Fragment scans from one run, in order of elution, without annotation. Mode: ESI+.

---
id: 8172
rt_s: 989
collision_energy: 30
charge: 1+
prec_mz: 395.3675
mz_array: [57.071, 59.090, 109.101, 121.102, 145.101, 147.117, 161.133, 175.148, 184.073, 289.045]
intensity_array: [64, 52, 94, 51, 65, 65, 100, 69, 79, 50]

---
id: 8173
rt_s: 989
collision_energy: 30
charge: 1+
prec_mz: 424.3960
mz_array: [62.981, 135.964, 226.056, 424.399]
intensity_array: [4, 5, 4, 100]

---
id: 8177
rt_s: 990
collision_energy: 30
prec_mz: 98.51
mz_array: [57.046]
intensity_array: [100]

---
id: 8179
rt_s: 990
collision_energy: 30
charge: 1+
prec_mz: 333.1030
mz_array: [51.465, 106.245, 109.381, 129.348, 240.603, 257.914, 262.738, 333.103]
intensity_array: [4, 5, 5, 4, 4, 5, 5, 100]

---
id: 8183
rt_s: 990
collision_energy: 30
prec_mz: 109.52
mz_array: [87.005, 96.010]
intensity_array: [100, 26]

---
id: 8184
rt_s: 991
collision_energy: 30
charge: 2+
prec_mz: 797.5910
mz_array: [125.000, 146.982, 184.073, 603.535, 625.514, 626.527]
intensity_array: [5, 19, 100, 5, 13, 5]

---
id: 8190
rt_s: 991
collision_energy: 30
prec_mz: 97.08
mz_array: [56.050, 97.077]
intensity_array: [96, 100]

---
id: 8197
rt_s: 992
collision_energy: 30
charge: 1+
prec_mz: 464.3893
mz_array: [56.205, 73.432, 82.796, 92.106, 125.591, 160.544, 172.756, 191.336, 260.583, 464.391]
intensity_array: [27, 19, 23, 56, 25, 25, 21, 24, 24, 100]

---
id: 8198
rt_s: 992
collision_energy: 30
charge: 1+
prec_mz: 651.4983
mz_array: [101.074, 327.197, 397.275, 533.827]
intensity_array: [19, 100, 29, 22]

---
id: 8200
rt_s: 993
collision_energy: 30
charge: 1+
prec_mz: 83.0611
mz_array: [50.757, 52.620, 54.449, 83.061]
intensity_array: [18, 26, 19, 100]

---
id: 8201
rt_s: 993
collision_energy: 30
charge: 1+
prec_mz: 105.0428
mz_array: [58.066, 60.082, 64.017]
intensity_array: [14, 17, 100]

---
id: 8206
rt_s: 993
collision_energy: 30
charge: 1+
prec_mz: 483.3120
mz_array: [92.105, 111.952, 159.009, 211.960, 238.270, 476.875]
intensity_array: [59, 40, 100, 39, 45, 43]

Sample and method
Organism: Zea mays
Instrument: Thermo Q Exactive Orbitrap
Time: 16 days after pollination
Method: positive mode
Material: Maize kernel
Treatment: control temperature (normal day / normal night)
Run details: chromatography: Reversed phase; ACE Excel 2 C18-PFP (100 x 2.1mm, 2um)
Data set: 2014 Biotron Experiment Metabolites
